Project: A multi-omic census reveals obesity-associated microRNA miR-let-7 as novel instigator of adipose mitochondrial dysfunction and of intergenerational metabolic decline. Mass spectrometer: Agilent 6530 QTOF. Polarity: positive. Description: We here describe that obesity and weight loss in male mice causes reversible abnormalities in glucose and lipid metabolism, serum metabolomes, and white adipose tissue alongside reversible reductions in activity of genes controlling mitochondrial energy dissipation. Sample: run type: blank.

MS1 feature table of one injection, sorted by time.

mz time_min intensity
593.233 5.64 1.7e3
420.313 5.64 8.9e2
609.209 5.64 8.1e2
151.035 5.64 8.9e2
631.192 5.65 1.5e3
195.993 5.65 1.2e3
205.086 5.65 9.2e2
441.295 5.66 1.4e3
136.051 5.66 1.8e3
959.965 5.66 1.5e3
648.278 5.66 9.3e2
144.033 5.67 8.6e2
675.216 5.67 7.7e2
184.985 5.67 9.2e2
350.066 5.67 9.2e2
945.001 5.67 7.5e2
296.256 5.68 1.3e3
156.042 5.68 1.2e3
285.288 5.68 1.0e3
415.231 5.68 8.5e2
81.938 5.69 1.4e3
106.086 5.70 1.9e3
68.994 5.70 1.3e3
90.009 5.70 1.1e3
184.990 5.70 1.0e3
318.297 5.70 7.8e2
420.316 5.71 9.9e2
183.989 5.71 9.1e2
351.127 5.71 8.8e2
227.125 5.72 9.7e2
384.106 5.72 2.3e3
100.184 5.72 8.7e2
316.286 5.73 1.1e3
154.967 5.73 9.6e2
637.260 5.74 9.1e2
236.162 5.74 9.0e2
455.220 5.74 7.5e2
328.321 5.75 2.7e3
439.179 5.75 1.4e3
214.180 5.75 9.4e2
88.509 5.75 7.8e2
272.259 5.76 2.3e3
136.053 5.76 1.8e3
185.117 5.76 1.5e3
427.154 5.78 2.1e3
483.202 5.78 1.6e3
442.332 5.79 1.4e3
151.110 5.79 8.8e2
302.271 5.79 7.3e2
358.363 5.79 7.3e2
223.170 5.80 2.3e3
213.147 5.80 1.2e3
169.119 5.81 8.8e2
159.026 5.81 8.3e2
447.290 5.81 7.8e2
263.126 5.81 2.0e3
173.079 5.82 8.3e2
147.982 5.82 7.9e2
342.337 5.83 1.2e3
381.188 5.83 2.2e3
167.013 5.83 1.5e3
588.283 5.83 8.4e2
439.176 5.84 1.3e3
304.284 5.84 9.9e2
100.157 5.84 1.6e3
515.145 5.84 1.5e3
178.121 5.84 1.0e3
493.160 5.85 3.1e3
242.285 5.85 1.7e3
593.234 5.85 1.1e3
406.202 5.85 1.0e3
681.290 5.85 7.5e2
240.232 5.86 2.1e3
442.307 5.86 1.0e3
381.242 5.86 3.0e3
178.123 5.86 1.4e3
110.011 5.86 1.3e3
227.129 5.88 1.1e3
532.230 5.88 2.3e3
467.170 5.88 1.6e3
944.994 5.88 1.1e3
144.036 5.89 9.5e2
451.198 5.90 2.3e3
145.080 5.90 1.2e3
159.970 5.90 8.8e2
356.351 5.91 1.4e3
695.139 5.91 7.4e2
575.142 5.92 2.8e3
88.509 5.92 7.6e2
145.984 5.92 1.8e3
626.241 5.92 1.6e3
553.159 5.92 1.3e3
145.114 5.92 7.6e2
139.964 5.92 7.5e2
199.168 5.93 2.5e3
354.336 5.93 8.4e2
409.235 5.93 8.4e2
274.145 5.93 1.5e3
252.181 5.93 1.5e3
707.219 5.93 9.6e2
735.275 5.94 1.4e3
670.270 5.94 1.0e3
91.505 5.94 1.2e3
827.221 5.94 9.0e2
213.147 5.95 3.3e3
713.290 5.95 2.4e3
242.285 5.95 1.2e3
140.961 5.95 8.3e2
287.143 5.95 8.0e2
195.127 5.95 7.7e2
317.196 5.96 2.6e3
339.178 5.96 2.1e3
299.183 5.96 1.6e3
136.051 5.96 1.5e3
334.222 5.96 1.0e3
671.186 5.96 9.4e2
409.228 5.96 7.9e2
597.185 5.97 2.6e3
739.170 5.97 1.6e3
335.220 5.97 1.1e3
613.149 5.97 1.0e3
68.994 5.97 7.6e2
227.126 5.97 1.4e3
593.234 5.97 1.3e3
110.011 5.97 8.7e2
637.268 5.97 8.6e2
783.193 5.98 1.8e3
368.207 5.98 1.5e3
385.185 5.98 1.1e3
154.965 5.98 1.0e3
404.232 5.98 9.6e2
109.075 5.98 7.3e2
360.204 5.99 1.1e3
715.206 5.99 1.0e3
159.026 5.99 8.3e2
369.207 5.99 8.1e2
395.194 5.99 1.0e3
229.274 5.99 9.4e2
274.275 5.99 8.9e2
144.035 5.99 7.7e2
641.212 6.00 2.3e3
316.178 6.00 1.9e3
145.986 6.00 1.8e3
133.101 6.00 1.4e3
258.278 6.00 2.1e3
122.963 6.00 1.0e3
714.299 6.01 1.5e3
266.155 6.02 1.3e3
186.980 6.02 7.7e2
650.235 6.02 7.7e2
251.127 6.02 1.7e3
759.231 6.02 7.4e2
233.118 6.03 2.0e3
368.212 6.03 1.2e3
827.219 6.03 1.2e3
265.141 6.03 8.0e2
685.237 6.03 1.8e3
356.350 6.04 1.2e3
500.380 6.04 1.0e3
272.258 6.04 2.8e3
261.127 6.04 7.4e2
90.936 6.04 7.3e2
729.264 6.05 9.6e2
90.976 6.05 8.4e2
144.037 6.05 7.7e2
871.245 6.05 7.4e2
217.106 6.05 1.1e3
678.418 6.06 8.4e2
301.076 6.07 3.4e3
757.317 6.07 2.8e3
237.146 6.07 8.6e2
243.101 6.07 2.4e3
145.118 6.07 1.1e3
795.271 6.08 1.6e3
269.208 6.08 1.1e3
90.979 6.08 9.9e2
801.341 6.09 1.5e3
173.078 6.09 8.0e2
823.324 6.09 2.2e3
796.382 6.09 2.1e3
335.217 6.09 1.1e3
177.163 6.10 3.2e3
840.414 6.10 7.7e2
333.201 6.11 8.6e2
263.079 6.11 1.4e3
632.309 6.11 7.7e2
198.185 6.12 1.6e3
274.274 6.12 9.4e2
145.078 6.13 1.8e3
194.124 6.13 8.7e2
300.288 6.13 1.1e3
91.506 6.13 9.6e2
195.993 6.13 8.7e2
219.138 6.13 8.6e2
217.107 6.14 1.1e3
145.113 6.14 1.1e3
156.041 6.14 8.1e2
147.079 6.14 7.8e2
247.132 6.14 1.6e3
305.203 6.15 1.2e3
519.237 6.15 8.3e2
100.157 6.16 1.8e3
924.014 6.16 1.2e3
272.187 6.16 2.1e3
154.967 6.16 9.2e2
406.210 6.16 7.3e2
263.076 6.17 1.5e3
110.011 6.17 9.8e2
144.035 6.17 8.7e2
549.213 6.18 9.0e2
632.312 6.18 8.0e2
425.208 6.18 9.8e2
409.228 6.19 2.3e3
124.087 6.19 8.9e2
406.203 6.19 9.9e2
159.027 6.19 8.9e2
102.089 6.20 8.2e2
194.128 6.20 7.9e2
274.275 6.21 9.6e2
439.188 6.21 9.5e2
503.144 6.21 1.6e3
433.331 6.21 9.1e2
178.123 6.22 1.2e3
333.203 6.22 1.1e3
422.328 6.22 1.0e3
100.187 6.22 9.9e2
195.122 6.22 8.6e2
145.076 6.23 1.9e3
436.257 6.23 8.8e2
182.979 6.23 2.4e3
147.078 6.23 9.9e2
208.081 6.23 9.2e2
443.294 6.23 7.5e2
136.055 6.24 1.5e3
458.275 6.24 7.8e2
495.202 6.25 2.2e3
736.457 6.25 8.8e2
159.023 6.25 8.2e2
263.126 6.25 1.3e3
335.214 6.25 9.4e2
293.178 6.25 8.4e2
143.959 6.25 7.5e2
177.161 6.26 1.4e3
392.234 6.26 1.1e3
369.217 6.26 8.6e2
195.174 6.26 3.3e3
323.180 6.26 8.7e2
367.210 6.26 8.6e2
593.231 6.26 8.6e2
280.161 6.26 7.9e2
277.181 6.27 2.7e3
558.423 6.27 1.4e3
158.964 6.27 1.4e3
353.206 6.27 8.7e2
337.221 6.27 8.4e2
348.207 6.28 1.2e3
100.185 6.29 1.2e3
323.188 6.29 8.8e2
205.143 6.29 1.9e3
136.054 6.29 1.4e3
279.157 6.30 3.5e3
295.134 6.30 1.2e3
527.225 6.30 9.4e2
287.159 6.30 8.2e2
266.231 6.30 1.5e3
274.199 6.30 8.9e2
274.270 6.30 8.7e2
391.282 6.30 8.7e2
304.177 6.31 2.8e3
158.966 6.31 1.3e3
113.060 6.31 1.2e3
304.301 6.31 1.0e3
229.272 6.31 7.4e2
136.052 6.31 1.6e3
351.206 6.31 1.4e3
326.373 6.31 8.6e2
173.079 6.32 1.1e3
172.169 6.33 3.3e3
172.095 6.33 1.2e3
195.127 6.33 9.3e2
527.218 6.33 7.6e2
441.210 6.34 7.8e2
151.105 6.34 7.5e2
407.221 6.34 1.3e3
367.209 6.35 3.1e3
345.227 6.35 2.9e3
158.153 6.35 1.7e3
327.213 6.35 1.7e3
263.077 6.35 1.6e3
118.088 6.35 1.6e3
485.188 6.36 8.7e2
440.220 6.36 7.7e2
352.337 6.36 1.0e3
81.521 6.36 9.8e2
439.209 6.37 2.8e3
145.080 6.37 2.2e3
156.042 6.37 1.3e3
409.237 6.37 9.3e2
223.989 6.37 2.4e3
351.212 6.37 1.8e3
418.283 6.37 1.6e3
182.974 6.37 1.5e3
222.184 6.38 2.6e3
487.168 6.38 2.5e3
217.109 6.38 1.5e3
64.103 6.38 7.5e2
402.356 6.39 2.8e3
493.243 6.39 1.3e3
482.219 6.39 1.2e3
81.070 6.39 1.2e3
172.097 6.39 1.1e3
311.207 6.39 9.3e2
137.132 6.39 1.9e3
224.104 6.39 1.3e3
503.150 6.39 1.3e3
227.199 6.40 2.1e3
501.174 6.40 1.2e3
556.399 6.40 8.5e2
452.205 6.40 3.0e3
570.417 6.40 1.3e3
136.055 6.40 1.2e3
526.397 6.40 1.2e3
480.241 6.40 7.3e2
217.106 6.41 1.7e3
621.198 6.41 1.2e3
605.223 6.41 9.8e2
509.225 6.41 8.9e2
659.472 6.41 8.6e2
482.367 6.41 2.1e3
275.163 6.41 1.2e3
333.208 6.41 1.2e3
794.496 6.41 1.1e3
151.108 6.41 1.1e3
293.183 6.41 9.7e2
350.292 6.41 8.1e2
393.242 6.42 7.4e2
394.315 6.42 1.6e3
443.298 6.42 1.3e3
274.271 6.42 9.2e2
385.201 6.42 7.4e2
438.340 6.43 1.3e3
399.260 6.43 9.8e2
319.212 6.43 7.4e2
194.129 6.43 8.3e2
277.175 6.44 1.1e3
195.124 6.44 9.5e2
257.301 6.44 9.4e2
226.950 6.44 9.3e2
255.197 6.45 1.2e3
156.041 6.45 1.2e3
748.422 6.45 1.0e3
335.219 6.46 1.2e3
186.982 6.46 7.5e2
147.113 6.46 8.0e2
457.173 6.47 1.4e3
635.315 6.47 1.2e3
511.100 6.47 1.3e3
64.082 6.47 1.3e3
466.178 6.48 1.3e3
593.235 6.48 7.5e2
704.574 6.48 7.3e2
107.967 6.48 7.9e2
349.198 6.49 8.2e2
406.204 6.50 1.2e3
324.362 6.50 8.7e2
395.148 6.50 8.0e2
104.037 6.50 8.0e2
493.118 6.50 7.4e2
521.257 6.51 1.6e3
449.146 6.51 1.6e3
267.162 6.51 1.5e3
335.214 6.51 1.3e3
527.231 6.51 7.5e2
358.366 6.51 1.2e3
333.203 6.51 1.2e3
304.298 6.51 1.2e3
411.246 6.51 9.8e2
369.227 6.51 8.1e2
508.264 6.52 1.6e3
616.462 6.52 1.3e3
523.238 6.52 1.0e3
502.165 6.52 2.8e3
283.190 6.52 2.2e3
507.259 6.52 1.5e3
458.280 6.52 1.0e3
144.034 6.52 9.0e2
135.001 6.52 8.4e2
425.221 6.52 8.2e2
239.155 6.53 1.1e3
444.385 6.53 1.0e3
413.281 6.53 9.3e2
528.369 6.53 8.6e2
407.209 6.53 8.5e2
229.272 6.53 8.2e2
145.079 6.53 3.2e3
300.216 6.53 2.0e3
293.176 6.53 2.0e3
559.224 6.53 1.8e3
116.106 6.53 8.1e2
437.254 6.53 7.9e2
